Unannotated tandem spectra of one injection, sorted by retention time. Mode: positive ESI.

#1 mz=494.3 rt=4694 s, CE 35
mz,intensity
184.0,100
476.3,68

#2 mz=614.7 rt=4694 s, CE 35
mz,intensity
176.9,21
283.2,66
289.9,27
308.2,20
350.6,26
371.4,36
381.2,29
432.5,38
434.5,34
509.7,24
540.4,22
551.4,51
553.1,23
565.2,46
568.4,21
569.7,24
570.4,51
578.2,53
579.2,79
596.4,80
597.3,100
606.3,37

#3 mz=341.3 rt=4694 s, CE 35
mz,intensity
121.0,5
149.0,3
248.3,3
300.3,2
306.1,3
323.3,5
324.2,100

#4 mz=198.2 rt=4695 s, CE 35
mz,intensity
66.9,20
68.9,50
71.9,15
78.9,27
80.9,49
82.9,98
85.8,23
93.0,39
95.0,54
97.0,100
99.9,37
106.9,64
109.0,12
110.9,35
114.0,32
121.0,65
124.8,19
128.0,28
156.1,17
163.1,17
180.1,35
181.1,15

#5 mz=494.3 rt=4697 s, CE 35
mz,intensity
184.0,100
476.3,67

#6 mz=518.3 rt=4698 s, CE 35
mz,intensity
184.0,46
500.3,100

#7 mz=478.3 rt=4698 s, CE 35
mz,intensity
337.2,100
460.2,6

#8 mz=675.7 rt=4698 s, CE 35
mz,intensity
210.1,29
211.2,22
285.2,24
314.2,25
326.3,26
353.5,28
373.2,26
453.1,28
460.4,26
496.7,25
499.7,24
509.1,27
535.1,22
567.0,50
576.0,84
595.4,52
629.2,22
637.0,30
640.0,45
657.1,74
657.9,100
658.6,86

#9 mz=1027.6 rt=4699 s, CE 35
mz,intensity
286.2,11
411.5,20
414.4,16
528.4,8
551.5,22
622.4,9
667.2,9
675.2,19
683.6,18
731.8,40
751.0,18
803.0,26
847.8,21
865.9,24
879.6,27
881.7,100
891.8,17
964.2,70
976.0,12
1009.4,38
1010.2,36
1027.3,9

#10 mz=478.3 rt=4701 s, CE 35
mz,intensity
337.2,100
460.2,5

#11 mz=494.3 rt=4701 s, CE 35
mz,intensity
183.9,100
476.3,62

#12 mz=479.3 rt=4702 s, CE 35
mz,intensity
337.2,15
338.2,100
461.1,6

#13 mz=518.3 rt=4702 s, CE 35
mz,intensity
184.1,43
500.4,100
501.2,3

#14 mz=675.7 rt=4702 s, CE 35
mz,intensity
313.3,59
336.8,26
347.2,26
397.3,21
441.0,27
475.2,19
506.3,37
515.3,21
523.8,33
531.1,60
567.1,37
575.1,23
611.2,63
613.2,50
617.1,28
636.1,45
637.1,38
639.2,46
644.3,46
647.0,37
657.6,100
658.3,44

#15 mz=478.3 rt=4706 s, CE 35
mz,intensity
337.3,100
460.2,4

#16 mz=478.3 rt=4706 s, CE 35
mz,intensity
337.3,68
338.3,100
460.2,3
461.2,5

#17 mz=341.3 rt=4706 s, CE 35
mz,intensity
307.2,4
325.3,100

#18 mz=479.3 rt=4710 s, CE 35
mz,intensity
337.3,100
338.3,67
460.2,5
461.3,3

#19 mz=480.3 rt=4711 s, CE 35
mz,intensity
337.3,31
338.4,33
339.3,100
462.2,7

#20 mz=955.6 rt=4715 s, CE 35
mz,intensity
337.4,50
365.2,4
478.2,100
588.4,3
595.4,3
636.8,3
645.3,6
670.4,3
911.3,2

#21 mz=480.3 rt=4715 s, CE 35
mz,intensity
337.3,31
338.3,31
339.4,100
462.0,6

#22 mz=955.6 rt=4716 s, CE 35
mz,intensity
337.2,33
338.5,23
401.9,10
441.4,3
461.3,4
478.1,100
479.3,39
533.6,3
633.2,2
794.4,12
797.6,4
900.3,3
913.6,8
915.2,2
937.7,12

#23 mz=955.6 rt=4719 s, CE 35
mz,intensity
337.3,61
460.1,4
478.1,100
676.4,3
759.2,2
822.9,2
913.9,3
937.3,2

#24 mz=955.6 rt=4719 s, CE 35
mz,intensity
307.2,9
337.5,70
338.4,62
351.0,9
460.2,9
478.1,97
479.2,100
489.4,5
506.3,5
576.3,17
583.7,8
681.5,4
725.5,7
747.5,8
756.5,7
860.3,12
920.1,7
938.4,12
939.3,8

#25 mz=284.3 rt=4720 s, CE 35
mz,intensity
84.9,5
116.1,3
128.0,1
130.0,3
134.0,2
164.1,1
172.0,2
176.9,1
178.3,1
184.2,1
201.1,1
207.7,1
223.0,2
225.3,1
242.1,1
248.2,8
257.3,2
266.0,17
267.8,1
272.1,1
275.6,4
284.3,100

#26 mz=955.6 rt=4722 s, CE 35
mz,intensity
337.2,65
459.9,2
478.1,100
612.1,5
775.6,3
867.5,4
911.2,4

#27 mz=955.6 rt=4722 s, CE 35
mz,intensity
337.3,100
338.4,25
473.5,12
477.5,26
478.3,77
479.1,65
633.3,11
646.3,16
655.5,4
800.8,9
834.6,3
894.4,10
895.4,5
900.9,3
938.7,6

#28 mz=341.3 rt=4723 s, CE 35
mz,intensity
307.3,3
325.2,100

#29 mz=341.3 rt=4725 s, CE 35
mz,intensity
307.3,4
325.3,100

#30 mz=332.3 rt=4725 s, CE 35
mz,intensity
240.2,100
314.2,3

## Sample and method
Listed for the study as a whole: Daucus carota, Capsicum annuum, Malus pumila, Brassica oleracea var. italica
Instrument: LTQ-FT (Thermo Fisher Scientific)
Sample: isolate: KDRI2022_SE62_KP008; organism: Capsicum annuum; tissue: fruit
Data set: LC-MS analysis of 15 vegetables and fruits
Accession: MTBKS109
